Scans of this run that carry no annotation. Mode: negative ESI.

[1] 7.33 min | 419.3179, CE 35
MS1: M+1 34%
398.160:256 357.281:847 195.966:253 148.956:606 124.833:198 116.962:248 96.059:232 92.005:226 89.024:999

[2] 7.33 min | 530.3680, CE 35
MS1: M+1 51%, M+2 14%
294.213:427 289.318:383 267.306:413 184.916:347 174.956:375 145.853:389 125.961:376 118.039:352 84.009:999

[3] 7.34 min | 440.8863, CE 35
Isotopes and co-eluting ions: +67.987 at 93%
370.290:169 304.913:774 250.059:159 203.245:148 174.955:999 146.960:207

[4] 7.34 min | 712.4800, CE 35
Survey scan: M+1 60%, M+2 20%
304.914:156 201.137:121 158.976:999 115.921:500 104.984:137 104.979:136 100.934:816

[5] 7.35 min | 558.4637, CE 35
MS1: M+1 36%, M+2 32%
502.102:822 484.443:999 453.788:844 221.144:848 218.065:804 191.890:745 145.161:925 142.065:724

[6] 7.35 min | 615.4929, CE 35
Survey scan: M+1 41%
565.440:931 564.134:999 512.440:912 347.289:988 248.750:726

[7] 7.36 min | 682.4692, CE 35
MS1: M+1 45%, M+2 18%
676.180:251 188.058:249 160.968:289 158.974:999 115.920:360 100.933:620 96.921:298

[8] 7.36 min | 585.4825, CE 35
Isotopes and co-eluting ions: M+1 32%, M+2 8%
453.580:92 431.647:76 318.185:84 177.693:66 173.408:999 139.006:164 125.522:71 125.200:75 112.783:58 112.726:64 111.120:60 82.593:74

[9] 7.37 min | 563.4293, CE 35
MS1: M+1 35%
563.430:999 547.460:85 502.260:93 461.946:77 329.342:82 219.176:80 195.093:76 158.975:86 112.985:85 101.071:78 100.933:129 88.976:88 79.908:77

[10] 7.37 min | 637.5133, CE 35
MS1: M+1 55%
411.900:590 401.053:566 233.919:503 207.058:612 154.173:509 140.919:524 122.108:502 112.985:999 101.002:529 94.075:578 82.954:526

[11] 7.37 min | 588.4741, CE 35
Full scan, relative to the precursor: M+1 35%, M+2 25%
588.475:999 570.824:404 552.496:943 538.050:317 469.726:333 441.742:335 387.336:325 363.686:350 323.098:352 267.916:353 207.048:404 200.180:371 188.994:313 136.142:333 112.985:852 96.880:336

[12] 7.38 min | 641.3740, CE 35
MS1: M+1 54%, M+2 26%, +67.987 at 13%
597.369:992 553.401:234 507.320:772 506.321:286 485.925:244 465.272:999 459.694:291 410.700:284 343.719:238 333.855:230 329.338:230 311.934:268 127.916:246 97.126:238 88.031:240 84.058:215 77.035:242

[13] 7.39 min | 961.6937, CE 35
842.417:854 564.030:891 544.617:831 496.965:899 485.256:858 340.005:999 251.297:799 236.046:847 183.936:801 135.005:656 134.972:733 129.067:573 122.841:625 121.960:593 117.154:534 114.912:523

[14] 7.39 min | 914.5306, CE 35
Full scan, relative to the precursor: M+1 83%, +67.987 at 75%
868.602:675 811.564:478 738.442:579 640.474:534 560.906:511 510.149:511 407.770:514 395.268:475 369.066:618 338.760:497 319.277:529 311.198:421 309.052:429 297.367:454 202.194:397 145.081:410 126.876:312 112.985:999

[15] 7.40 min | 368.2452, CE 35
344.260:216 331.041:226 324.092:999 302.023:235 296.097:748 224.076:658 200.839:164 199.045:281 78.891:185 72.093:198

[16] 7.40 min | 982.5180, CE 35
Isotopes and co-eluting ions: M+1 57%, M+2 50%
925.823:476 814.689:575 489.659:519 485.930:430 315.856:426 259.740:448 181.834:384 172.212:380 162.187:331 153.047:377 126.954:310 112.985:999 106.897:304 103.942:268 102.920:225 101.072:241

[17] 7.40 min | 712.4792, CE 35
600.796:714 500.996:875 425.167:725 379.959:667 370.107:650 238.038:807 146.193:736 112.985:999

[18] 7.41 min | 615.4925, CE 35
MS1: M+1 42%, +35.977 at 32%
508.214:999 337.061:709 311.171:858 157.920:732 122.852:801 106.888:788 104.924:893 83.933:763

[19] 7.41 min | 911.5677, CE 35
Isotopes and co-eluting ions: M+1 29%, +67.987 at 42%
715.573:592 173.403:999 173.235:139 171.450:157 162.216:154 147.343:163 147.335:197 147.326:239 147.317:584 147.306:473 147.297:280 147.271:169 147.235:131 142.754:141 136.506:126 118.503:115 113.698:116 112.985:669

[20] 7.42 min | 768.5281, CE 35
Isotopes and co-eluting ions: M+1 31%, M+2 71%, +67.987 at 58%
718.537:587 716.580:221 597.999:168 507.937:194 452.317:164 440.078:140 377.785:187 302.204:159 255.231:999 150.963:133 101.016:85 96.950:86

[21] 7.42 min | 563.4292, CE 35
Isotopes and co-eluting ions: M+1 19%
563.430:999 351.195:104 237.930:115 171.802:146 138.077:106 119.008:131 112.985:124 101.093:113 100.933:175 86.892:112 84.890:101 76.963:108

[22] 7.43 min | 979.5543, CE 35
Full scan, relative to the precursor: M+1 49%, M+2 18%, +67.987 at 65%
649.616:257 417.060:250 394.165:251 343.729:248 311.948:242 200.856:272 161.111:240 114.841:154 114.058:156 114.011:135 112.985:999 110.865:140 106.887:128 104.946:181

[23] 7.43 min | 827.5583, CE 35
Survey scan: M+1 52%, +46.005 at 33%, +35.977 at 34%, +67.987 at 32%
827.559:923 379.200:417 347.193:430 223.741:330 174.969:434 162.117:297 142.119:357 141.824:376 104.965:247 104.913:240 101.945:228 99.867:194 96.959:999

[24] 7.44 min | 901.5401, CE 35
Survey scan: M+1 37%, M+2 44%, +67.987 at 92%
804.159:452 715.569:999 689.159:362 511.600:411 348.007:365 314.291:340 271.190:329 172.177:306 169.822:315 118.910:231 103.088:236 102.956:759

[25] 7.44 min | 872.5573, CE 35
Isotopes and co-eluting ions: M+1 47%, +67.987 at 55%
660.982:548 518.889:481 413.475:500 242.028:476 163.026:359 131.914:389 112.985:999 110.020:355

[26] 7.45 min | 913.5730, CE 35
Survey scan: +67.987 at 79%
868.599:607 723.930:465 237.935:445 160.207:392 150.112:331 129.003:360 112.985:999 94.896:260

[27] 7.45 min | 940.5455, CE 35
782.890:824 685.164:915 616.023:834 529.113:963 463.995:846 444.826:879 441.149:999 318.984:840 297.318:859 288.140:692 269.767:689 212.147:920 201.008:728 183.886:722 161.139:619 111.881:484

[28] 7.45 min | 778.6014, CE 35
718.589:175 718.536:739 717.582:41 255.231:999 168.042:64

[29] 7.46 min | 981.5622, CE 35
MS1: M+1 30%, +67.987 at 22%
639.189:941 541.304:999 303.732:884 195.153:742 188.077:700 121.076:719 112.985:891

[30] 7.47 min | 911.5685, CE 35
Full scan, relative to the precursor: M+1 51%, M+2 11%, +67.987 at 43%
721.136:53 715.573:619 637.385:53 446.451:46 418.433:47 410.249:52 334.043:51 327.351:49 300.104:56 180.972:280 168.042:69 137.023:42 112.985:999

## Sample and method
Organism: Homo sapiens
Instrument: Obitrap ID-X Tribrid
Study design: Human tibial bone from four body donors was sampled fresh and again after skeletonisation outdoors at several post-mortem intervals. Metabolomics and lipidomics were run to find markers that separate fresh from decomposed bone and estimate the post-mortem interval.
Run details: material: tibial bone; time: 2-10 days (fresh, pre-placement); clinical group: deceased body donor; decomposition stage: Fresh; method: HILIC, negative ESI, metabolomics
Data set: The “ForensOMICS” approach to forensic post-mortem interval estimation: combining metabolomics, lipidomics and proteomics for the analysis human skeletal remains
